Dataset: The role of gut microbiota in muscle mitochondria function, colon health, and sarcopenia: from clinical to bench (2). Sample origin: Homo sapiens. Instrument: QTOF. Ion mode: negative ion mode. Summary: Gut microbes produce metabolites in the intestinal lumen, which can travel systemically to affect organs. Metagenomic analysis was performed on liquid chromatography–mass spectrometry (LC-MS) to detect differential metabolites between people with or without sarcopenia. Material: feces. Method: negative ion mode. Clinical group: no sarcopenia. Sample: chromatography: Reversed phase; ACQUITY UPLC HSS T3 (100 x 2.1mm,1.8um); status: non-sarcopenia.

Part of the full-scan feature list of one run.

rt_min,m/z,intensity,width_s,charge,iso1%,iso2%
6.67,605.297,2.6e2,4,-,-,-
6.68,589.234,1.4e3,3,-,-,-
6.68,434.144,9.5e2,3,-,-,-
6.68,407.125,8.9e2,2,-,-,-
6.68,431.170,8.0e2,3,-,-,-
6.68,506.311,5.9e2,4,-,-,-
6.69,500.321,1.1e3,3,1,34,-
6.69,255.160,9.2e2,4,-,-,-
6.69,201.023,6.8e2,9,-,-,-
6.69,224.028,5.5e2,2,-,-,-
6.69,413.199,3.6e2,3,-,-,-
6.70,78.959,3.8e2,5,-,-,-
6.70,396.226,3.1e2,2,-,-,-
6.71,981.016,2.3e2,4,-,-,-
6.72,298.144,4.3e2,3,-,-,-
6.72,343.129,2.7e2,2,-,-,-
6.72,768.861,2.4e2,4,-,-,-
6.73,245.895,7.5e2,17,-,-,-
6.73,243.159,6.9e2,4,-,-,-
6.73,195.933,6.8e2,30,-,-,-
6.73,170.887,4.8e2,47,-,-,-
6.73,246.075,3.9e2,9,-,-,-
6.73,326.013,3.1e2,2,-,-,-
6.73,258.819,2.7e2,6,-,-,-
6.74,225.926,1.3e3,31,-,-,-
6.74,417.321,9.9e2,31,-,-,-
6.74,531.298,9.7e2,5,-,-,-
6.74,119.947,3.6e2,12,-,-,-
6.74,211.947,6.0e2,20,-,-,-
6.74,371.189,4.3e2,10,-,-,-
6.75,375.183,8.2e2,9,-,-,-
6.75,210.949,5.5e2,20,-,-,-
6.75,571.223,4.4e2,3,-,-,-
6.75,520.908,3.8e2,20,-,-,-
6.75,173.012,3.3e2,8,-,-,-
6.76,183.139,1.5e3,3,-,-,-
6.76,652.229,4.4e2,3,-,-,-
6.76,223.170,4.3e2,2,-,-,-
6.76,387.968,3.8e2,2,-,-,-
6.76,499.916,2.9e2,18,-,-,-
6.77,389.967,4.4e2,2,-,-,-
6.77,634.218,3.9e2,3,-,-,-
6.77,194.955,3.1e2,3,-,-,-
6.78,546.195,4.9e2,2,-,-,-
6.78,259.191,3.1e2,5,-,-,-
6.79,498.288,1.1e3,3,1,26,-
6.79,193.816,4.5e2,14,-,-,-
6.79,449.289,4.0e2,3,-,-,-
6.79,389.269,1.1e3,3,-,-,-
6.79,591.205,8.0e2,3,1,42,38
6.79,227.165,5.3e2,12,-,-,-
6.79,101.002,3.1e2,2,-,-,-
6.80,399.147,6.8e2,5,-,-,-
6.80,463.305,3.7e2,2,-,-,-
6.81,118.919,1.0e3,24,-,-,-
6.81,158.939,3.5e2,8,-,-,-
6.81,634.887,2.9e2,4,-,-,-
6.82,198.907,4.9e2,29,-,-,-
6.83,511.271,1.6e3,5,1,35,-
6.83,551.228,4.8e2,5,-,-,-
6.83,529.282,3.4e2,17,-,-,-
6.84,554.203,1.0e3,4,1,33,-
6.84,153.868,4.8e2,34,-,-,-
6.84,351.122,4.7e2,2,-,-,-
6.84,527.184,4.6e2,4,-,-,-
6.84,224.061,4.5e2,5,-,-,-
6.84,768.860,2.8e2,4,-,-,-
6.85,312.105,1.1e3,3,-,-,-
6.85,211.000,3.0e2,10,-,-,-
6.86,351.992,7.0e2,3,-,-,-
6.86,551.303,4.2e2,9,-,-,-
6.87,241.793,5.1e2,41,-,-,-
6.87,497.293,3.9e2,5,-,-,-
6.87,172.884,3.4e2,7,-,-,-
6.88,393.228,3.6e2,6,-,-,-
6.88,511.325,2.8e2,6,-,-,-
6.88,609.433,2.7e2,3,-,-,-
6.89,877.510,1.7e3,3,1,53,-
6.89,527.228,9.3e2,4,-,-,-
6.89,505.248,6.6e2,5,-,-,-
6.89,534.141,5.5e2,4,-,-,-
6.89,357.174,4.6e2,8,-,-,-
6.89,835.530,4.2e2,2,-,-,-
6.89,571.217,4.0e2,4,-,-,-
6.89,555.238,3.1e2,2,-,-,-
6.89,879.523,9.3e2,4,1,40,-
6.89,532.143,8.3e2,4,-,-,-
6.89,521.271,7.4e2,3,-,-,-
6.89,777.458,7.1e2,2,-,-,-
6.89,916.506,6.4e2,3,-,-,-
6.89,218.876,5.4e2,38,-,-,-
6.89,532.300,3.8e2,3,-,-,-
6.89,797.557,3.1e2,2,-,-,-
6.90,451.305,1.3e3,5,1,32,-
6.90,552.125,9.5e2,5,-,-,-
6.90,783.575,8.1e2,3,1,59,-
6.90,216.881,7.8e2,23,-,-,-
6.90,572.115,6.1e2,4,-,-,-
6.90,491.299,5.6e2,9,-,-,-
6.90,103.977,4.4e2,16,-,-,-
